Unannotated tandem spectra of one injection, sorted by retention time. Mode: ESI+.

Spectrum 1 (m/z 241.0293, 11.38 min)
(189.014, 100%) (91.055, 76%) (190.942, 56%) (161.034, 52%) (222.913, 49%) (164.948, 44%) (177.032, 44%) (67.052, 41%) (135.075, 41%) (208.974, 28%)

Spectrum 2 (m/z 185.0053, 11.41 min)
(135.019, 100%) (136.985, 44%) (150.905, 23%) (148.965, 20%) (122.968, 19%) (153.030, 18%) (57.069, 18%) (136.927, 18%) (79.054, 14%) (156.949, 14%)

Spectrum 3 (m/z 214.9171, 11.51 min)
(84.959, 100%) (140.916, 58%) (118.966, 21%) (150.955, 16%) (158.924, 15%) (108.993, 15%) (178.977, 14%) (179.025, 12%) (142.938, 12%) (96.924, 12%)

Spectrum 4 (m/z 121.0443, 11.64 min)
(88.953, 100%) (121.045, 55%) (88.966, 42%) (102.970, 23%) (91.033, 19%) (84.960, 18%) (88.980, 17%) (89.019, 14%) (103.009, 13%) (97.984, 13%)

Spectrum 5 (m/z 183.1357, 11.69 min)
(183.137, 100%) (133.025, 61%) (134.932, 61%) (103.014, 55%) (138.913, 54%) (150.994, 45%) (67.052, 40%) (105.002, 38%) (132.982, 38%) (108.959, 38%)

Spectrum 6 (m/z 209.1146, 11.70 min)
(84.960, 100%) (176.958, 77%) (190.936, 45%) (133.098, 45%) (106.065, 36%) (178.910, 35%) (162.971, 31%) (104.981, 31%) (118.917, 30%) (164.946, 30%)

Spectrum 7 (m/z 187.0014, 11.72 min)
(187.002, 100%) (155.029, 31%) (155.070, 28%) (154.998, 20%) (154.970, 17%) (168.991, 14%) (85.064, 13%) (106.952, 12%) (155.102, 7%) (127.113, 7%)

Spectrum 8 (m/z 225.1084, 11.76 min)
(84.959, 100%) (86.991, 75%) (192.943, 68%) (207.911, 59%) (207.102, 51%) (189.014, 43%) (149.025, 40%) (122.968, 39%) (174.963, 36%) (225.111, 33%)

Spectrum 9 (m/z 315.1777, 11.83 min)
(315.178, 100%) (84.958, 15%) (173.078, 12%) (214.982, 10%) (61.039, 10%) (98.987, 10%) (202.965, 10%) (254.205, 9%) (56.966, 9%) (264.898, 8%)

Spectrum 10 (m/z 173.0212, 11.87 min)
(173.022, 100%) (154.974, 25%) (141.000, 14%) (140.952, 13%) (145.012, 7%) (108.972, 6%) (155.105, 5%) (155.141, 4%) (155.031, 4%) (155.071, 4%)

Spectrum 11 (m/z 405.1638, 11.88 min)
(405.163, 100%) (240.120, 11%) (285.882, 7%) (294.851, 6%) (355.366, 6%) (274.175, 5%) (344.146, 5%) (221.104, 5%) (295.189, 4%) (271.950, 4%)

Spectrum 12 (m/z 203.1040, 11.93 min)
(152.978, 100%) (138.962, 91%) (122.968, 86%) (166.993, 60%) (136.984, 47%) (139.025, 38%) (113.976, 32%) (84.961, 31%) (170.990, 28%) (83.014, 27%)

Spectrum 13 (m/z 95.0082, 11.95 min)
(95.008, 100%) (92.989, 16%) (84.957, 14%) (66.970, 9%) (75.005, 7%) (59.067, 5%) (76.996, 4%) (93.018, 2%) (84.979, 1%) (85.001, 1%)

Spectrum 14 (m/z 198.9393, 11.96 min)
(84.960, 100%) (135.021, 51%) (180.972, 37%) (137.038, 28%) (166.956, 28%) (150.961, 27%) (164.915, 24%) (151.004, 22%) (177.122, 22%) (88.952, 21%)

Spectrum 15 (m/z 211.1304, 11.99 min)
(192.941, 100%) (178.958, 92%) (148.946, 88%) (84.959, 77%) (147.038, 70%) (211.133, 70%) (87.982, 64%) (134.959, 61%) (104.956, 59%) (175.031, 57%)

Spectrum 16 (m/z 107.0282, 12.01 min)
(59.007, 100%) (75.003, 94%) (89.015, 31%) (50.971, 26%) (77.015, 25%) (84.959, 23%) (91.052, 22%) (107.031, 21%) (75.028, 12%) (74.928, 12%)

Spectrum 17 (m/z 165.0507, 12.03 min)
(88.968, 100%) (100.932, 76%) (56.941, 44%) (86.953, 34%) (101.008, 28%) (68.982, 16%) (133.025, 7%) (132.957, 7%) (117.029, 6%) (84.961, 5%)

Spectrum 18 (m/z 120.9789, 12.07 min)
(88.952, 100%) (72.986, 45%) (75.001, 41%) (89.018, 33%) (59.006, 30%) (88.981, 23%) (64.978, 19%) (72.937, 18%) (93.970, 15%) (102.996, 15%)

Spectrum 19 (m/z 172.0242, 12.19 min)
(172.024, 100%) (154.029, 7%) (84.959, 6%) (140.005, 4%) (160.988, 4%) (155.945, 2%) (84.978, 1%)

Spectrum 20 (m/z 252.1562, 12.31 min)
(252.153, 100%) (234.945, 52%) (233.907, 48%) (178.902, 42%) (178.931, 38%) (216.930, 34%) (187.951, 31%) (185.950, 31%) (148.999, 30%) (233.950, 25%)

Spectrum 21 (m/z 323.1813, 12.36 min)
(323.182, 100%) (290.930, 10%) (291.018, 6%) (259.031, 6%) (290.956, 6%) (286.974, 5%) (263.091, 4%) (217.003, 4%) (277.094, 4%) (307.931, 4%)

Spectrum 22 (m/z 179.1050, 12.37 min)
(131.008, 100%) (147.002, 58%) (161.019, 49%) (146.960, 33%) (109.100, 32%) (84.959, 31%) (88.968, 27%) (90.976, 23%) (114.987, 23%) (179.108, 20%)

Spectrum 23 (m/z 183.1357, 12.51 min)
(103.014, 100%) (133.024, 81%) (132.904, 70%) (119.009, 41%) (164.963, 37%) (86.962, 31%) (99.080, 28%) (121.002, 23%) (81.960, 22%) (134.999, 22%)

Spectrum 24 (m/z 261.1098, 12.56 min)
(261.109, 100%) (211.062, 32%) (242.957, 22%) (113.007, 21%) (174.995, 16%) (136.046, 15%) (229.005, 13%) (228.932, 12%) (230.912, 12%) (240.925, 10%)

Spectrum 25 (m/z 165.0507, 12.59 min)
(88.968, 100%) (100.931, 56%) (68.982, 47%) (101.008, 45%) (86.953, 43%) (56.942, 40%) (103.013, 12%) (132.960, 8%) (117.027, 7%) (57.018, 7%)

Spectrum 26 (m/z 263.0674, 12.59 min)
(198.940, 100%) (84.957, 52%) (156.891, 50%) (230.961, 39%) (186.922, 26%) (263.065, 23%) (212.993, 21%) (119.085, 18%) (84.046, 18%) (217.007, 18%)

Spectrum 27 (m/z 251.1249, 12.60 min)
(251.126, 100%) (204.989, 14%) (218.977, 11%) (233.033, 10%) (219.022, 7%) (201.000, 6%) (232.952, 4%) (219.045, 3%) (215.015, 3%) (233.149, 3%)

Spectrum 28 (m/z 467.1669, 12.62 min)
(245.077, 100%) (369.811, 18%) (237.105, 13%) (435.254, 11%) (201.093, 11%) (136.075, 11%) (221.051, 10%) (261.181, 10%) (368.393, 10%) (106.960, 9%)

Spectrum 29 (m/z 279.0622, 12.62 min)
(216.941, 100%) (84.962, 68%) (57.070, 66%) (228.930, 58%) (194.960, 57%) (214.914, 55%) (189.019, 53%) (228.953, 53%) (230.898, 47%) (134.109, 44%)

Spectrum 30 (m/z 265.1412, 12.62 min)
(265.141, 100%) (84.960, 38%) (211.026, 23%) (201.007, 20%) (140.918, 19%) (228.955, 19%) (172.973, 18%) (144.988, 18%) (172.940, 18%) (215.016, 16%)

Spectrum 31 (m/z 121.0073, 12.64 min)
(88.953, 100%) (121.006, 71%) (93.011, 25%) (91.012, 16%) (88.929, 13%) (75.001, 7%) (103.003, 6%) (84.956, 6%) (103.033, 5%) (65.040, 4%)

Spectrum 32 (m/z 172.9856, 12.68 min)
(172.984, 100%) (155.106, 34%) (154.973, 30%) (140.951, 17%) (109.098, 17%) (141.002, 14%) (117.070, 10%) (112.908, 10%) (94.948, 9%) (141.024, 8%)

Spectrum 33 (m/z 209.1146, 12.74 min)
(130.955, 100%) (84.960, 99%) (176.959, 91%) (147.023, 79%) (181.063, 47%) (132.939, 46%) (132.962, 40%) (87.012, 39%) (162.973, 35%) (151.021, 35%)

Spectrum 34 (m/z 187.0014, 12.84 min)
(187.001, 100%) (155.027, 27%) (109.102, 25%) (154.971, 21%) (125.038, 20%) (125.015, 19%) (168.989, 14%) (154.941, 14%) (155.105, 12%) (161.936, 11%)

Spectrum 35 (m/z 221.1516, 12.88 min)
(221.152, 100%) (121.046, 68%) (58.032, 58%) (202.956, 48%) (84.961, 48%) (129.992, 43%) (156.960, 43%) (160.041, 39%) (86.955, 32%) (158.965, 28%)

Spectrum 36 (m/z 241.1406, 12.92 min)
(241.140, 100%) (208.979, 10%) (224.949, 9%) (209.112, 8%) (231.918, 8%) (208.949, 7%) (223.042, 5%) (168.073, 5%) (209.950, 4%) (209.059, 4%)

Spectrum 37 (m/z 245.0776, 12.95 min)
(96.081, 100%) (127.040, 99%) (84.959, 90%) (226.905, 70%) (182.982, 63%) (148.959, 48%) (227.075, 45%) (154.962, 36%) (188.025, 31%) (86.954, 29%)

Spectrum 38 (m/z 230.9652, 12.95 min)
(198.940, 100%) (198.982, 65%) (230.964, 54%) (199.065, 30%) (199.017, 25%) (186.897, 25%) (84.956, 23%) (185.095, 22%) (180.958, 20%) (179.022, 17%)

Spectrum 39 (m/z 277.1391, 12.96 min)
(277.140, 100%) (84.960, 17%) (90.989, 6%) (199.963, 6%) (234.152, 6%) (198.973, 6%) (231.049, 5%) (190.940, 5%) (245.098, 4%) (228.039, 4%)

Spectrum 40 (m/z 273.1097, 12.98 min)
(273.110, 100%) (196.142, 37%) (55.934, 15%) (209.100, 14%) (238.185, 13%) (208.985, 11%) (208.922, 11%) (191.920, 10%) (240.925, 10%) (226.899, 8%)

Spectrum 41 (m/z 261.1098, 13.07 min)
(261.111, 100%) (84.960, 81%) (243.867, 61%) (100.935, 50%) (91.001, 44%) (243.973, 42%) (187.025, 35%) (101.032, 29%) (182.996, 27%) (243.217, 27%)

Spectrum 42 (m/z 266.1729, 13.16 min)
(266.173, 100%) (95.047, 13%) (216.940, 10%) (97.061, 8%) (188.971, 7%) (192.017, 7%) (247.923, 6%) (161.055, 5%) (162.933, 4%) (189.892, 4%)

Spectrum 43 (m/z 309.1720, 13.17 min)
(276.996, 100%) (290.899, 74%) (277.919, 68%) (277.064, 56%) (276.925, 52%) (277.018, 49%) (277.962, 45%) (244.918, 33%) (277.140, 29%) (276.901, 25%)

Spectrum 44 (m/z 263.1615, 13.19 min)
(198.940, 100%) (263.161, 52%) (84.959, 40%) (252.956, 25%) (88.979, 16%) (210.122, 15%) (230.062, 14%) (126.053, 13%) (168.959, 13%) (186.900, 12%)

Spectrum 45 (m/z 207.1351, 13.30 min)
(174.956, 100%) (114.967, 83%) (126.959, 57%) (127.991, 56%) (84.958, 55%) (137.060, 43%) (128.955, 34%) (146.960, 31%) (189.132, 18%) (159.041, 15%)

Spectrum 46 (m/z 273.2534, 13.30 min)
(222.946, 100%) (100.988, 65%) (195.067, 61%) (60.058, 56%) (231.138, 46%) (199.083, 42%) (193.155, 38%) (229.193, 34%) (99.080, 34%) (196.930, 32%)

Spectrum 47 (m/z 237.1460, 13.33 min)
(84.958, 100%) (173.005, 91%) (218.913, 64%) (167.003, 61%) (160.972, 58%) (192.944, 55%) (188.908, 54%) (177.089, 53%) (57.069, 52%) (218.935, 43%)

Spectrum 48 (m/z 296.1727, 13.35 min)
(296.177, 100%) (264.953, 21%) (237.143, 15%) (268.992, 8%) (264.106, 7%) (257.057, 6%) (236.159, 5%) (232.945, 5%) (263.935, 5%) (252.999, 4%)

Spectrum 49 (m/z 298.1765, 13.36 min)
(167.015, 100%) (266.155, 89%) (84.959, 71%) (81.069, 69%) (266.179, 55%) (208.909, 47%) (247.974, 45%) (76.073, 45%) (220.880, 43%) (261.904, 42%)

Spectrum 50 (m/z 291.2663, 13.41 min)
(84.959, 100%) (198.939, 57%) (259.092, 55%) (259.031, 46%) (259.126, 43%) (156.885, 39%) (212.957, 39%) (96.091, 39%) (178.931, 37%) (259.044, 36%)

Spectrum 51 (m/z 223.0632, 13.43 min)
(207.032, 100%) (190.979, 16%) (57.072, 13%) (162.905, 13%) (204.985, 11%) (191.001, 10%) (146.977, 9%) (149.025, 7%) (152.109, 7%) (84.959, 7%)

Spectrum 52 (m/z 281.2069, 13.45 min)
(281.209, 100%) (248.965, 20%) (243.072, 9%) (248.988, 9%) (266.973, 8%) (234.946, 7%) (144.987, 6%) (221.078, 5%) (174.965, 4%) (249.140, 4%)

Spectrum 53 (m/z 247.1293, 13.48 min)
(140.917, 100%) (182.960, 92%) (196.994, 51%) (84.992, 41%) (170.924, 37%) (157.050, 33%) (151.073, 32%) (84.959, 32%) (127.035, 30%) (197.015, 27%)

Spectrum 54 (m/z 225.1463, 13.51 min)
(225.145, 100%) (192.939, 57%) (209.027, 53%) (162.904, 32%) (84.960, 30%) (97.074, 23%) (119.082, 21%) (161.015, 20%) (90.977, 19%) (121.063, 17%)

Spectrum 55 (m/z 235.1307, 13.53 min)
(217.004, 100%) (129.038, 96%) (170.932, 80%) (189.038, 62%) (185.025, 49%) (127.003, 47%) (188.940, 38%) (148.991, 34%) (57.068, 31%) (138.989, 30%)

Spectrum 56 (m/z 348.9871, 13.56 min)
(252.916, 100%) (312.904, 97%) (84.088, 88%) (195.140, 87%) (348.984, 79%) (270.854, 77%) (88.038, 71%) (102.094, 67%) (237.104, 60%) (247.063, 52%)

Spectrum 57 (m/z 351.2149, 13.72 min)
(351.212, 100%) (135.116, 22%) (295.854, 15%) (320.029, 13%) (287.878, 13%) (254.867, 13%) (183.119, 13%) (194.953, 12%) (319.179, 11%) (149.097, 11%)

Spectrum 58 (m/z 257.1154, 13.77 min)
(257.113, 100%) (224.966, 36%) (238.175, 12%) (241.141, 10%) (197.118, 10%) (193.157, 8%) (239.161, 8%) (201.046, 7%) (194.957, 6%) (225.021, 5%)

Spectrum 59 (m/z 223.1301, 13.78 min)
(207.032, 100%) (149.024, 22%) (84.959, 16%) (119.083, 10%) (81.070, 8%) (176.995, 8%) (137.093, 7%) (57.069, 7%) (58.958, 7%) (190.977, 7%)

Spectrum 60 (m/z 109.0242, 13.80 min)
(109.022, 100%) (79.012, 64%) (92.985, 49%) (88.975, 14%) (91.057, 9%) (101.008, 8%) (76.955, 5%) (95.008, 4%) (79.059, 2%)

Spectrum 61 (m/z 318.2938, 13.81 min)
(318.294, 100%) (256.261, 52%) (282.259, 29%) (268.914, 15%) (256.996, 8%) (250.903, 7%) (253.995, 7%) (113.075, 7%) (114.072, 7%) (255.088, 6%)

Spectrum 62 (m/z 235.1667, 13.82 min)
(84.958, 100%) (235.165, 82%) (203.055, 53%) (57.033, 49%) (88.975, 37%) (218.120, 36%) (132.902, 33%) (110.067, 31%) (142.972, 30%) (189.138, 26%)

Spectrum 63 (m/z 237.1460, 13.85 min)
(149.023, 100%) (218.935, 87%) (176.996, 53%) (172.934, 52%) (154.973, 47%) (207.068, 45%) (158.963, 39%) (158.977, 35%) (190.941, 31%) (219.132, 30%)

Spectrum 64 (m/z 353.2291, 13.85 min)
(353.229, 100%) (321.094, 4%) (239.089, 4%) (321.205, 3%) (321.885, 2%) (305.012, 2%) (311.882, 2%) (165.123, 2%) (297.263, 2%) (307.176, 2%)

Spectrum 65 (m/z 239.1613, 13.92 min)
(123.045, 100%) (221.093, 43%) (105.033, 38%) (221.115, 33%) (174.948, 31%) (189.908, 27%) (125.092, 25%) (165.054, 20%) (93.069, 20%) (95.088, 19%)

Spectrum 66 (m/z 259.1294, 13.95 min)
(84.959, 100%) (194.935, 83%) (52.947, 43%) (183.064, 40%) (214.924, 35%) (83.086, 31%) (59.047, 31%) (210.005, 30%) (219.868, 29%) (215.079, 24%)

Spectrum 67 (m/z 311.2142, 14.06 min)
(311.217, 100%) (246.957, 35%) (71.085, 31%) (196.127, 31%) (209.117, 27%) (85.098, 27%) (232.972, 26%) (150.101, 25%) (242.962, 24%) (229.127, 24%)

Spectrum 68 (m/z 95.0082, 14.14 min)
(95.008, 100%) (64.999, 11%) (87.035, 3%) (76.096, 2%)

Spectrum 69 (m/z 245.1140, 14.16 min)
(95.086, 100%) (57.068, 97%) (67.053, 97%) (113.097, 83%) (51.023, 71%) (182.160, 67%) (228.070, 64%) (209.169, 49%) (184.937, 47%) (199.057, 43%)

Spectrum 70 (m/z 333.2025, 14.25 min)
(149.059, 100%) (333.205, 66%) (150.063, 43%) (282.933, 26%) (257.000, 21%) (190.939, 14%) (268.906, 13%) (315.166, 13%) (188.100, 12%) (296.879, 12%)

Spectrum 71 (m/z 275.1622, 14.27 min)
(275.163, 100%) (125.093, 10%) (242.943, 10%) (226.869, 10%) (214.913, 9%) (145.100, 9%) (225.134, 8%) (257.266, 8%) (112.054, 7%) (192.939, 7%)

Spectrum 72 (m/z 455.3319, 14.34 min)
(455.334, 100%) (239.162, 61%) (234.156, 5%) (437.149, 5%) (343.130, 4%) (417.757, 3%) (439.397, 3%) (356.222, 3%) (423.283, 3%) (423.235, 3%)

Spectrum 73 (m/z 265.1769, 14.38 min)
(265.178, 100%) (232.959, 10%) (83.009, 8%) (200.939, 7%) (248.991, 7%) (249.088, 7%) (233.034, 6%) (208.107, 6%) (232.886, 6%) (246.938, 5%)

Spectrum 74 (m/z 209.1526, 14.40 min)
(209.152, 100%) (170.960, 6%) (191.011, 6%) (144.976, 4%) (162.988, 4%) (178.003, 3%) (69.070, 2%) (84.957, 1%)

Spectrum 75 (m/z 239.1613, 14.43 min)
(163.075, 100%) (105.034, 77%) (123.078, 68%) (83.085, 41%) (174.952, 34%) (187.076, 15%) (105.055, 14%) (163.112, 9%) (81.002, 2%)

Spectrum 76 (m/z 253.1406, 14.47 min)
(202.958, 100%) (186.890, 61%) (79.054, 58%) (253.142, 49%) (105.069, 46%) (84.960, 41%) (220.946, 37%) (107.049, 36%) (190.943, 36%) (141.126, 32%)

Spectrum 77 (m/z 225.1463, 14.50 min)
(225.147, 100%) (155.070, 15%) (192.938, 9%) (193.127, 8%) (178.990, 7%) (183.179, 6%) (139.048, 5%) (71.085, 4%) (165.091, 3%) (85.063, 3%)

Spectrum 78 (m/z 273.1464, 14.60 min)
(170.936, 100%) (239.062, 85%) (69.068, 84%) (273.143, 82%) (164.875, 81%) (93.067, 80%) (175.113, 80%) (195.943, 75%) (227.198, 61%) (212.961, 57%)

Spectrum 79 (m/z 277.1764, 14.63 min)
(277.176, 100%) (226.967, 29%) (195.078, 26%) (71.084, 25%) (115.008, 22%) (240.930, 21%) (211.990, 19%) (224.895, 19%) (81.066, 18%) (119.084, 17%)

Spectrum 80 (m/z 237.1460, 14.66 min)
(191.181, 100%) (204.955, 99%) (57.034, 73%) (71.048, 67%) (105.049, 61%) (237.144, 59%) (192.937, 58%) (81.067, 53%) (218.942, 48%) (90.976, 46%)

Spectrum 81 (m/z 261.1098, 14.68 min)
(261.113, 100%) (84.957, 40%) (85.065, 27%) (97.016, 27%) (210.929, 25%) (177.089, 25%) (56.965, 23%) (196.941, 20%) (171.040, 20%) (242.966, 18%)

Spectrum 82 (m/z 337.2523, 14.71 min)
(305.715, 100%) (304.919, 80%) (305.049, 60%) (304.826, 59%) (277.135, 51%) (305.963, 50%) (169.126, 49%) (305.199, 46%) (291.268, 41%) (207.135, 37%)

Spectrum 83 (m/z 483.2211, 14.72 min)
(483.220, 100%) (393.224, 62%) (303.232, 12%) (277.216, 8%) (394.234, 7%) (133.087, 5%) (283.174, 5%) (386.862, 5%) (392.076, 4%) (277.067, 4%)

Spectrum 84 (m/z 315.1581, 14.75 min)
(315.155, 100%) (267.127, 57%) (278.960, 43%) (135.116, 42%) (91.021, 37%) (135.061, 37%) (133.098, 35%) (242.079, 33%) (265.894, 33%) (81.002, 32%)

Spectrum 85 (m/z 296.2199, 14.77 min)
(296.220, 100%) (164.080, 13%) (278.205, 13%) (231.939, 11%) (201.862, 10%) (83.020, 9%) (205.094, 7%) (232.900, 6%) (81.070, 6%) (258.948, 6%)

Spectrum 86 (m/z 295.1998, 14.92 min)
(230.887, 100%) (263.001, 63%) (262.913, 63%) (249.215, 49%) (275.964, 47%) (226.948, 47%) (267.198, 44%) (263.939, 42%) (85.065, 40%) (230.908, 39%)

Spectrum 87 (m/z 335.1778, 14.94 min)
(335.181, 100%) (136.935, 90%) (317.168, 79%) (217.156, 77%) (206.996, 66%) (303.102, 65%) (198.941, 57%) (98.982, 53%) (241.124, 51%) (97.098, 49%)

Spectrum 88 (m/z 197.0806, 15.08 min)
(123.043, 100%) (165.050, 97%) (169.946, 93%) (109.099, 75%) (81.066, 68%) (84.960, 56%) (90.949, 55%) (137.061, 55%) (95.084, 49%) (113.057, 37%)

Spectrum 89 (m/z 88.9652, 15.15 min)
(57.070, 100%) (56.941, 42%) (86.951, 36%) (60.985, 19%) (72.936, 18%) (59.006, 17%)

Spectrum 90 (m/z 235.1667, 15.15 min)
(161.095, 100%) (235.167, 79%) (57.068, 37%) (203.045, 23%) (160.949, 21%) (103.013, 20%) (139.075, 18%) (105.031, 16%) (147.083, 14%) (160.888, 13%)

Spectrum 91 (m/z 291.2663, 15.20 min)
(249.185, 100%) (237.209, 18%) (217.156, 13%) (246.966, 12%) (99.079, 11%) (163.113, 10%) (182.961, 9%) (183.921, 9%) (228.958, 9%) (227.146, 8%)

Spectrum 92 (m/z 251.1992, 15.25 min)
(219.138, 100%) (57.069, 34%) (145.102, 20%) (81.032, 19%) (84.959, 15%) (204.988, 14%) (184.927, 13%) (251.199, 12%) (58.062, 12%) (163.110, 11%)

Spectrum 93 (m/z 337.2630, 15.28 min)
(154.119, 100%) (305.167, 94%) (139.114, 89%) (97.027, 86%) (254.965, 74%) (308.011, 74%) (305.057, 73%) (272.922, 72%) (225.071, 64%) (277.123, 64%)

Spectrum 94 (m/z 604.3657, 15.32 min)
(399.236, 100%) (569.330, 67%) (171.101, 51%) (227.127, 50%) (397.224, 34%) (415.231, 23%) (109.101, 19%) (155.104, 16%) (519.156, 14%) (323.133, 12%)

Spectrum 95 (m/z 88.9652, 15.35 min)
(57.068, 100%) (72.936, 83%) (56.942, 62%) (86.951, 37%) (71.929, 33%) (81.963, 25%) (84.957, 23%) (60.987, 12%) (55.932, 8%) (82.961, 4%)

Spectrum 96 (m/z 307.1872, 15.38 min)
(307.187, 100%) (179.139, 6%) (242.974, 5%) (90.976, 5%) (141.126, 5%) (227.111, 4%) (124.118, 4%) (288.934, 4%) (82.073, 3%) (289.163, 3%)

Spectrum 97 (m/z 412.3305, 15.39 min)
(412.330, 100%) (380.139, 7%) (74.096, 6%) (367.220, 6%) (344.957, 4%) (381.115, 4%) (380.289, 4%) (395.296, 4%) (380.929, 3%) (309.168, 3%)

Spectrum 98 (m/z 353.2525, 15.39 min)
(305.015, 100%) (321.208, 52%) (324.204, 32%) (335.162, 29%) (338.122, 24%) (321.130, 22%) (335.261, 21%) (295.185, 19%) (321.256, 19%) (321.156, 18%)

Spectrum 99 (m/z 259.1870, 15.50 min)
(259.189, 100%) (147.065, 44%) (241.179, 31%) (129.055, 25%) (227.037, 16%) (141.161, 9%) (194.934, 9%) (227.079, 7%) (242.221, 7%) (195.951, 6%)

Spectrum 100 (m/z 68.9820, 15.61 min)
(69.043, 100%) (68.997, 67%) (69.082, 3%)

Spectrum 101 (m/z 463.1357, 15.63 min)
(463.133, 100%) (111.040, 53%) (101.039, 49%) (385.240, 44%) (185.112, 37%) (272.951, 33%) (431.241, 33%) (345.000, 27%) (399.128, 25%) (425.794, 25%)

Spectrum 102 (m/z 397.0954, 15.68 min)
(261.042, 100%) (91.054, 60%) (217.052, 33%) (113.027, 8%) (72.079, 6%) (117.000, 5%) (351.133, 5%) (161.134, 5%) (218.056, 4%) (264.921, 4%)

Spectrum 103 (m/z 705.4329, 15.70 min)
(335.125, 100%) (393.296, 84%) (336.127, 12%) (291.086, 6%) (665.818, 5%) (88.040, 5%) (655.486, 5%) (609.101, 5%) (86.097, 4%) (453.216, 4%)

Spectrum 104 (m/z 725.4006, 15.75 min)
(335.125, 100%) (413.264, 32%) (414.279, 18%) (90.978, 11%) (293.003, 10%) (349.235, 8%) (307.174, 7%) (650.412, 6%) (395.115, 6%) (698.528, 6%)

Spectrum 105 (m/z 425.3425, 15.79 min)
(425.343, 100%) (357.145, 96%) (351.268, 43%) (384.167, 35%) (368.187, 34%) (145.065, 33%) (141.072, 32%) (337.265, 27%) (95.084, 21%) (393.019, 21%)

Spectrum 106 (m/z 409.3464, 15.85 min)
(101.042, 100%) (89.059, 88%) (297.258, 69%) (377.162, 49%) (134.089, 46%) (177.110, 33%) (217.068, 31%) (133.084, 29%) (195.125, 29%) (335.239, 28%)

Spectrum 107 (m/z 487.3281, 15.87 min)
(357.147, 100%) (58.063, 47%) (297.136, 44%) (469.419, 38%) (135.027, 33%) (151.112, 32%) (319.185, 31%) (413.240, 25%) (367.250, 24%) (455.265, 24%)

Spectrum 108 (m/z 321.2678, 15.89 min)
(289.245, 100%) (71.082, 96%) (303.261, 96%) (303.227, 93%) (243.179, 91%) (289.165, 87%) (289.907, 84%) (302.932, 80%) (280.924, 80%) (289.016, 76%)

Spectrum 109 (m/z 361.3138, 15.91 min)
(91.021, 100%) (129.017, 29%) (125.096, 28%) (343.302, 26%) (297.150, 26%) (185.079, 25%) (279.245, 25%) (132.062, 25%) (214.919, 24%) (111.008, 24%)

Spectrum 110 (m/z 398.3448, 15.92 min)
(398.344, 100%) (385.182, 6%) (366.285, 5%) (366.982, 4%) (366.237, 4%) (380.199, 3%) (367.173, 3%) (381.255, 3%) (352.873, 3%) (367.037, 3%)

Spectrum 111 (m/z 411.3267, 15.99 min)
(411.328, 100%) (281.265, 39%) (71.086, 32%) (68.057, 26%) (302.889, 23%) (165.974, 21%) (361.168, 21%) (61.011, 20%) (299.276, 18%) (337.254, 18%)

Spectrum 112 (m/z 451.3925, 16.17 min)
(451.392, 100%) (272.872, 6%) (435.368, 6%) (441.765, 5%) (420.160, 4%) (434.297, 4%) (419.120, 3%) (435.983, 3%) (419.881, 3%) (433.316, 3%)

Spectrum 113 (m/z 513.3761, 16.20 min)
(57.071, 100%) (133.087, 79%) (480.886, 57%) (513.380, 48%) (226.131, 42%) (423.314, 40%) (474.480, 35%) (239.121, 26%) (421.337, 22%) (371.782, 19%)

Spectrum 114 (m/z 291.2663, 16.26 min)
(249.180, 100%) (88.073, 93%) (175.112, 84%) (95.086, 78%) (291.268, 76%) (163.113, 64%) (69.031, 54%) (260.893, 51%) (180.067, 49%) (160.970, 44%)

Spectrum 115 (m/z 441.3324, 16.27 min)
(441.335, 100%) (423.287, 7%) (393.008, 4%) (423.336, 3%) (396.212, 3%) (132.957, 3%) (409.225, 3%) (409.810, 3%) (339.341, 2%) (374.026, 2%)

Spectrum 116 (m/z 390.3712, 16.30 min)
(390.374, 100%) (373.326, 11%) (373.697, 7%) (373.255, 5%) (359.176, 5%) (113.134, 5%) (236.053, 4%) (371.916, 4%) (299.093, 4%) (355.250, 4%)

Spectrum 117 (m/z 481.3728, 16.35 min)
(481.367, 100%) (449.336, 10%) (449.235, 7%) (463.351, 6%) (101.059, 5%) (449.100, 4%) (458.828, 3%) (450.141, 3%) (447.339, 3%) (283.175, 3%)

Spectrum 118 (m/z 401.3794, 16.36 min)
(401.380, 100%) (369.225, 19%) (369.283, 17%) (369.355, 15%) (383.214, 3%) (378.047, 3%) (337.259, 3%) (383.236, 2%) (87.097, 2%) (370.203, 2%)

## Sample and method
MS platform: 6545 Q-TOF LC/MS
Study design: Bronchoalveolar lavage fluid from mice with or without induced acute respiratory distress syndrome (ARDS) was profiled by untargeted metabolomics. ARDS mice were treated with engineered extracellular vesicles carrying IL10 or IL4, compared with LPS-only and sham groups and healthy controls.
Sample: run type: blank
Project: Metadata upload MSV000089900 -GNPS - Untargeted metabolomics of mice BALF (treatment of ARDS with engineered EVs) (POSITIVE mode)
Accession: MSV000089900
